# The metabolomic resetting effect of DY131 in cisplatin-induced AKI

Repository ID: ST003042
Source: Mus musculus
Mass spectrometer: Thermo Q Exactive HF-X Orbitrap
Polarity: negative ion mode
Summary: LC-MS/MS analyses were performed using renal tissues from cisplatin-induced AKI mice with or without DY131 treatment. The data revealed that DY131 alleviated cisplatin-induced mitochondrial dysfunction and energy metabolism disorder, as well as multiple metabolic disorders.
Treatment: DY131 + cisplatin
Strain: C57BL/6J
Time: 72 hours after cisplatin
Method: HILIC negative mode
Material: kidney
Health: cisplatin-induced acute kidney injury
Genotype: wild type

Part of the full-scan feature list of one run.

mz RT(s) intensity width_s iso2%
888.576 69 1.8e5 18 -
97.039 69 1.3e5 17 -
181.017 69 1.1e5 5 -
891.593 69 1.0e5 19 -
130.022 69 8.9e4 14 -
223.081 69 5.1e4 5 -
162.040 69 4.2e4 7 -
158.910 69 3.2e4 8 -
824.581 69 1.0e5 46 -
135.044 69 8.3e4 5 -
323.259 69 5.6e4 8 -
133.001 69 3.9e4 7 -
75.007 70 7.5e4 32 -
109.941 70 5.7e4 13 -
220.917 70 2.6e4 5 -
320.081 71 7.4e4 16 -
265.075 71 4.6e4 11 -
964.591 71 2.3e4 10 -
182.012 72 4.9e4 7 -
250.144 72 3.3e4 8 -
229.028 73 1.7e5 7 -
184.024 73 6.9e4 6 -
149.985 73 3.4e4 11 -
206.049 74 2.0e5 13 -
71.013 74 1.5e5 11 -
174.016 74 1.4e5 6 -
451.089 74 1.0e5 9 -
202.050 74 7.8e4 11 -
980.586 74 6.5e4 9 -
225.149 75 4.1e4 12 -
132.928 75 3.7e4 7 -
151.050 77 1.9e5 4 -
123.978 77 1.7e5 46 -
211.071 77 1.1e5 5 -
86.023 77 1.1e5 20 -
202.995 77 9.7e4 14 -
187.133 77 6.8e4 13 -
894.617 78 8.3e4 23 -
110.043 78 7.7e4 14 -
130.930 78 7.4e4 28 -
